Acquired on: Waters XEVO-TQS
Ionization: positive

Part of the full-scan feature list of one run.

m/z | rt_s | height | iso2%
172.890 | 342 | 8.9e6 | -
103.892 | 342 | 8.7e6 | -
505.972 | 342 | 8.4e6 | -
104.020 | 342 | 8.3e6 | -
146.328 | 344 | 1.2e8 | -
145.304 | 344 | 9.4e7 | -
146.264 | 344 | 4.0e7 | -
58.641 | 344 | 2.5e7 | -
144.216 | 344 | 1.5e7 | -
233.311 | 344 | 1.4e7 | -
147.608 | 344 | 1.3e7 | -
147.992 | 344 | 1.2e7 | -
147.672 | 344 | 1.2e7 | -
147.928 | 344 | 1.2e7 | -
233.439 | 344 | 1.2e7 | -
58.897 | 346 | 3.2e7 | -
58.513 | 346 | 2.2e7 | -
147.864 | 346 | 1.4e7 | -
283.811 | 346 | 1.3e7 | -
147.800 | 346 | 1.2e7 | -
235.039 | 348 | 1.1e8 | -
234.911 | 348 | 1.1e8 | -
234.975 | 348 | 1.1e8 | -
234.783 | 348 | 1.0e8 | -
235.167 | 348 | 1.0e8 | -
234.847 | 348 | 1.0e8 | -
235.103 | 348 | 1.0e8 | -
234.719 | 348 | 9.9e7 | -
235.231 | 348 | 9.8e7 | -
234.655 | 348 | 9.1e7 | -
235.295 | 348 | 8.8e7 | -
234.591 | 348 | 8.0e7 | -
235.359 | 348 | 7.4e7 | -
235.423 | 348 | 4.9e7 | -
59.025 | 348 | 3.4e7 | -
235.487 | 348 | 3.3e7 | -
58.769 | 348 | 3.0e7 | -
58.705 | 348 | 3.0e7 | -
59.153 | 348 | 2.9e7 | -
235.551 | 348 | 2.6e7 | -
235.807 | 348 | 2.3e7 | -
235.615 | 348 | 2.2e7 | -
235.871 | 348 | 2.2e7 | -
235.679 | 348 | 2.1e7 | -
235.743 | 348 | 1.7e7 | -
58.449 | 348 | 1.6e7 | -
147.736 | 348 | 1.3e7 | -
195.420 | 350 | 1.3e8 | -
197.852 | 350 | 1.2e8 | -
195.356 | 350 | 1.1e8 | -
196.316 | 350 | 1.1e8 | -
197.916 | 350 | 1.1e8 | -
197.980 | 350 | 1.1e8 | -
197.788 | 350 | 1.0e8 | -
197.596 | 350 | 9.0e7 | -
198.172 | 350 | 8.5e7 | -
59.089 | 350 | 3.1e7 | -
58.961 | 350 | 3.0e7 | -
58.577 | 350 | 2.4e7 | -
279.138 | 350 | 2.3e7 | -
278.754 | 350 | 2.1e7 | -
279.074 | 350 | 2.0e7 | -
278.882 | 350 | 2.0e7 | -
278.946 | 350 | 1.9e7 | -
251.744 | 350 | 1.3e7 | -
278.562 | 350 | 1.3e7 | -
226.654 | 350 | 1.3e7 | -
251.680 | 350 | 1.2e7 | -
251.808 | 350 | 1.2e7 | -
267.809 | 352 | 3.6e7 | -
284.195 | 352 | 1.6e7 | -
284.003 | 352 | 1.5e7 | -
283.875 | 352 | 1.3e7 | -
283.747 | 352 | 1.1e7 | -
368.233 | 352 | 1.0e7 | -
267.745 | 354 | 3.4e7 | -
267.681 | 354 | 3.1e7 | -
267.617 | 354 | 2.6e7 | -
267.553 | 354 | 2.3e7 | -
284.067 | 354 | 1.5e7 | -
284.131 | 354 | 1.4e7 | -
283.939 | 356 | 1.3e7 | -
284.515 | 356 | 1.2e7 | -
326.438 | 358 | 2.3e7 | -
593.787 | 358 | 1.7e7 | -
327.206 | 358 | 1.7e7 | -
593.852 | 358 | 1.6e7 | -
329.126 | 358 | 1.5e7 | -
251.616 | 358 | 1.5e7 | -
251.872 | 358 | 1.4e7 | -
251.552 | 358 | 1.2e7 | -
252.000 | 358 | 1.2e7 | -
368.169 | 358 | 1.0e7 | -
326.950 | 360 | 3.3e7 | -
326.694 | 360 | 3.2e7 | -
326.822 | 360 | 3.1e7 | -
326.566 | 360 | 3.0e7 | -
327.014 | 360 | 3.0e7 | -
326.886 | 360 | 2.8e7 | -
327.078 | 360 | 2.7e7 | -
